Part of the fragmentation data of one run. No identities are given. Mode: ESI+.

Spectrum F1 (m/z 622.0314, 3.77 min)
203.1460 (8), 231.1424 (9), 238.0347 (8), 243.1366 (11), 256.1371 (9), 263.0813 (9), 298.1823 (10), 347.1152 (9), 375.1317 (9), 406.1433 (12), 407.0683 (9), 425.1459 (9), 442.0485 (8), 464.2782 (12), 464.9047 (10), 467.1847 (9), 469.1884 (8), 477.9967 (8), 541.2604 (8), 562.2653 (8), 603.2616 (11), 622.0255 (100)

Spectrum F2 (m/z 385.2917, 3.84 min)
191.0669 (14), 192.1034 (16), 193.1229 (18), 197.2450 (20), 203.0704 (15), 207.1050 (17), 215.1483 (20), 234.0995 (22), 258.1226 (13), 260.0712 (12), 266.0457 (17), 277.0891 (14), 289.1755 (14), 292.1904 (16), 295.1064 (15), 299.1731 (12), 319.1458 (13), 323.2238 (16), 325.1591 (14), 351.1615 (13), 368.2022 (15), 385.2888 (100)

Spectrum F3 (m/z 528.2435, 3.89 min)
187.1090 (17), 188.0724 (17), 216.0733 (17), 225.0838 (17), 257.1922 (18), 266.2627 (19), 267.0935 (18), 274.1456 (19), 285.0979 (21), 291.1660 (19), 321.1485 (22), 334.1200 (18), 345.1561 (17), 360.0851 (23), 368.1390 (21), 376.1703 (24), 398.1801 (19), 438.2955 (19), 473.3040 (23), 480.2266 (31), 496.2112 (19), 528.2397 (100)

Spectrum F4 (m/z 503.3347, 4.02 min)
201.0909 (23), 201.1237 (45), 207.1377 (23), 225.1253 (24), 231.1411 (26), 233.1295 (21), 261.0753 (23), 269.1534 (26), 299.1286 (24), 305.1238 (26), 311.1235 (22), 323.2115 (25), 327.2031 (22), 347.6523 (23), 393.1467 (29), 422.2486 (20), 441.2340 (20), 444.1762 (22), 467.2896 (35), 483.2355 (21), 501.2166 (23), 503.3311 (100)

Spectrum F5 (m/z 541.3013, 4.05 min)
207.0692 (17), 211.1413 (18), 222.9177 (17), 259.1683 (17), 279.1467 (17), 285.2173 (19), 293.0663 (16), 295.1098 (17), 303.1676 (21), 345.9576 (18), 381.1977 (19), 383.1580 (19), 383.1895 (18), 385.1957 (19), 402.1064 (18), 406.1417 (17), 441.2954 (18), 446.3214 (16), 465.2056 (17), 539.2471 (21), 539.2780 (18), 541.3012 (100)

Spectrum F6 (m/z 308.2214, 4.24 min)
181.1004 (16), 200.1102 (13), 200.1597 (21), 208.8834 (8), 228.0676 (9), 231.1434 (12), 238.8605 (5), 244.0690 (12), 262.2152 (8), 263.2168 (19), 265.1198 (20), 265.8678 (8), 273.0601 (13), 283.0983 (21), 289.1492 (18), 290.2095 (100), 291.2121 (21), 293.0577 (11), 293.1466 (19), 308.2181 (86)

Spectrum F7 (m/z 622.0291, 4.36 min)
191.1257 (15), 213.1539 (14), 221.1316 (19), 245.1667 (21), 248.1502 (14), 252.0927 (14), 288.1591 (17), 305.1659 (16), 360.1501 (15), 360.2166 (14), 364.0474 (18), 391.2116 (16), 396.1487 (16), 425.0756 (15), 425.2539 (17), 470.2789 (15), 471.1455 (18), 545.1737 (17), 607.2955 (23), 619.3053 (19), 619.3517 (17), 622.0238 (100)

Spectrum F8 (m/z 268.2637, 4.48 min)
191.1688 (10), 193.1257 (15), 202.1082 (9), 268.2645 (100)

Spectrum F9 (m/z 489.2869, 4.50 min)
185.1318 (24), 205.1267 (20), 250.0269 (20), 253.1586 (25), 263.1719 (20), 289.1862 (19), 323.1950 (26), 333.1827 (21), 340.2452 (20), 393.2410 (22), 405.2512 (27), 407.2637 (42), 407.3297 (20), 423.2892 (27), 425.2679 (69), 426.2928 (19), 428.2437 (24), 429.2678 (19), 469.3034 (27), 469.3405 (30), 487.2789 (25), 487.3430 (100)

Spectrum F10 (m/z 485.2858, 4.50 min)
195.1151 (96), 203.1385 (97), 210.1398 (60), 215.1017 (54), 221.1265 (52), 227.0865 (61), 246.0556 (54), 247.1597 (71), 255.0390 (52), 263.1562 (53), 263.1876 (53), 267.1765 (57), 281.1547 (61), 305.1921 (91), 306.1629 (77), 306.2237 (55), 369.2358 (63), 375.2661 (88), 427.2480 (96), 428.1879 (60), 431.2455 (100), 439.3299 (58)

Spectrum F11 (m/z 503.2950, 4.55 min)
199.1456 (28), 201.1311 (30), 205.1562 (28), 217.1249 (31), 258.1356 (23), 269.1313 (26), 269.1813 (45), 309.1887 (26), 361.7037 (27), 368.2515 (24), 393.2241 (23), 401.2432 (23), 405.2560 (24), 411.2239 (25), 421.2778 (37), 441.2241 (27), 445.2088 (38), 483.3165 (49), 485.3186 (100), 501.2586 (29), 501.2945 (35), 501.3270 (25)

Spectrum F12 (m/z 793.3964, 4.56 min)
195.0743 (11), 233.1301 (12), 245.1523 (12), 246.1360 (12), 276.1500 (12), 325.1933 (11), 359.1510 (15), 398.1863 (11), 453.2209 (12), 454.3026 (12), 455.2987 (12), 469.2980 (66), 470.2925 (43), 471.3107 (24), 477.1406 (13), 499.0749 (12), 501.2844 (15), 507.1391 (12), 515.2956 (100), 516.3021 (28), 518.7111 (16), 709.6838 (14)

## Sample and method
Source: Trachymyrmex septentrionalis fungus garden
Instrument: maXis
Sample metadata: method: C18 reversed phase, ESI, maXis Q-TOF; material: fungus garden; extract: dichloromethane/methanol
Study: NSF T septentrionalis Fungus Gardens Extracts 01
